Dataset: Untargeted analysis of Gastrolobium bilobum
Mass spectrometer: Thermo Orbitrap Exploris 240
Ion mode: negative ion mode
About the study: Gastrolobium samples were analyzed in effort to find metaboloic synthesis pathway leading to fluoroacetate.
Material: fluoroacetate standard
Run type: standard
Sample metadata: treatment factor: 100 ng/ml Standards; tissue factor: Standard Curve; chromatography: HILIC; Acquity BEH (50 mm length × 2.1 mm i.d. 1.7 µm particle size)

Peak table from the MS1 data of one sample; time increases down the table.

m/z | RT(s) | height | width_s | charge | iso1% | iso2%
308.9053 | 149 | 4.2e4 | 1 | - | - | -
322.9414 | 149 | 3.8e4 | 1 | - | - | -
262.9303 | 149 | 3.4e4 | 1 | - | - | -
353.8490 | 149 | 2.7e4 | 1 | - | - | -
340.9464 | 149 | 1.4e5 | 1 | 1 | 35 | -
418.8893 | 149 | 1.1e5 | 1 | 1 | 37 | 46
440.8840 | 149 | 9.6e4 | 1 | - | - | -
288.9366 | 149 | 9.0e4 | 2 | - | - | -
243.9562 | 149 | 6.6e4 | 1 | - | - | -
225.8974 | 149 | 5.6e4 | 2 | - | - | -
486.8772 | 149 | 5.0e4 | 1 | - | - | -
178.9043 | 149 | 5.0e4 | 1 | - | - | -
248.8872 | 149 | 4.4e4 | 3 | - | - | -
276.9139 | 149 | 4.3e4 | 1 | - | - | -
335.8910 | 149 | 3.7e4 | 2 | - | - | -
402.9168 | 149 | 3.7e4 | 1 | - | - | -
114.9894 | 149 | 3.2e4 | 2 | - | - | -
442.8832 | 149 | 3.0e4 | 1 | - | - | -
164.8956 | 149 | 2.6e4 | 2 | - | - | -
136.9098 | 150 | 2.3e5 | 2 | - | - | -
182.8967 | 150 | 2.3e5 | 2 | - | - | -
321.8991 | 150 | 1.8e5 | 1 | 1 | 17 | 21
130.9836 | 150 | 1.2e5 | 2 | - | - | -
386.9396 | 150 | 8.1e4 | 1 | - | - | -
246.9597 | 150 | 7.2e4 | 1 | - | - | -
302.9136 | 150 | 6.1e4 | 2 | - | - | -
454.9265 | 150 | 5.8e4 | 1 | - | - | -
162.8934 | 150 | 5.4e4 | 5 | - | - | -
388.9373 | 150 | 5.3e4 | 1 | - | - | -
450.8397 | 150 | 4.4e4 | 1 | - | - | -
328.8278 | 150 | 4.1e4 | 1 | - | - | -
306.9387 | 150 | 3.3e4 | 1 | - | - | -
382.9343 | 150 | 3.2e4 | 1 | - | - | -
156.8948 | 150 | 2.9e4 | 3 | - | - | -
334.8635 | 150 | 2.8e4 | 2 | - | - | -
207.9186 | 150 | 2.6e5 | 2 | - | - | -
326.8301 | 150 | 1.5e5 | 1 | - | - | -
354.8913 | 150 | 1.3e5 | 1 | 1 | 28 | 30
303.9121 | 150 | 1.0e5 | 1 | - | - | -
163.9288 | 150 | 6.1e4 | 2 | - | - | -
188.8877 | 150 | 5.9e4 | 3 | - | - | -
316.8014 | 150 | 4.2e4 | 1 | - | - | -
229.8742 | 150 | 3.8e4 | 2 | - | - | -
239.9031 | 150 | 3.3e4 | 4 | - | - | -
192.9589 | 150 | 2.7e4 | 1 | - | - | -
285.9085 | 150 | 5.9e4 | 1 | - | - | -
122.0234 | 150 | 3.1e4 | 1 | - | - | -
145.0267 | 150 | 2.8e4 | 1 | - | - | -
161.8845 | 150 | 7.6e4 | 6 | - | - | -
164.9351 | 150 | 7.2e4 | 1 | - | - | -
197.8521 | 150 | 2.9e4 | 1 | - | - | -
232.9224 | 150 | 1.1e5 | 2 | - | - | -
278.9155 | 150 | 6.5e4 | 1 | - | - | -
170.8333 | 150 | 6.0e4 | 2 | - | - | -
192.8904 | 150 | 3.9e4 | 4 | - | - | -
160.8928 | 150 | 3.8e4 | 3 | - | - | -
265.8510 | 150 | 3.1e4 | 2 | - | - | -
346.9028 | 150 | 2.9e4 | 1 | - | - | -
186.8880 | 150 | 2.4e4 | 2 | - | - | -
271.1661 | 150 | 2.4e4 | 1 | - | - | -
216.9095 | 150 | 1.8e5 | 1 | - | - | -
159.8868 | 150 | 1.2e5 | 3 | - | - | -
210.9404 | 150 | 1.1e5 | 1 | - | - | -
262.9022 | 150 | 8.3e4 | 1 | - | - | -
68.9959 | 150 | 7.2e4 | 1 | - | - | -
330.8773 | 150 | 4.2e4 | 1 | - | - | -
186.9294 | 150 | 4.1e4 | 2 | - | - | -
238.8913 | 150 | 3.5e4 | 1 | - | - | -
306.8667 | 150 | 2.9e4 | 2 | - | - | -
195.8553 | 150 | 2.4e4 | 1 | - | - | -
196.8848 | 150 | 1.5e5 | 2 | - | - | -
317.8290 | 150 | 7.4e4 | 1 | - | - | -
314.8642 | 150 | 6.1e4 | 1 | - | - | -
218.9653 | 150 | 6.1e4 | 2 | - | - | -
98.9559 | 150 | 6.0e4 | 1 | - | - | -
284.8843 | 150 | 5.3e4 | 1 | - | - | -
240.8709 | 150 | 5.2e4 | 2 | - | - | -
346.9786 | 150 | 4.2e4 | 7 | - | - | -
336.8466 | 150 | 4.2e4 | 1 | - | - | -
168.8363 | 150 | 3.8e4 | 2 | - | - | -
237.8712 | 150 | 3.7e4 | 1 | - | - | -
229.9371 | 150 | 3.7e4 | 2 | - | - | -
238.8702 | 150 | 3.1e4 | 5 | - | - | -
234.8720 | 150 | 2.5e4 | 3 | - | - | -
160.8420 | 151 | 2.7e5 | 4 | - | - | -
264.8724 | 151 | 1.0e5 | 2 | - | - | -
384.8094 | 151 | 5.2e4 | 1 | - | - | -
191.8551 | 151 | 4.7e4 | 4 | - | - | -
185.8657 | 151 | 4.3e4 | 2 | - | - | -
172.8306 | 151 | 3.2e4 | 1 | - | - | -
199.0067 | 151 | 3.1e4 | 2 | - | - | -
134.0346 | 151 | 3.0e4 | 3 | - | - | -
147.0187 | 151 | 2.8e4 | 1 | - | - | -
310.8654 | 151 | 1.1e5 | 2 | - | - | -
164.8361 | 151 | 1.0e5 | 2 | - | - | -
378.8527 | 151 | 6.8e4 | 2 | - | - | -
164.9475 | 151 | 5.9e4 | 1 | - | - | -
216.8770 | 151 | 5.7e4 | 2 | - | - | -
270.8288 | 151 | 4.9e4 | 1 | - | - | -
275.8798 | 151 | 4.6e4 | 6 | - | - | -
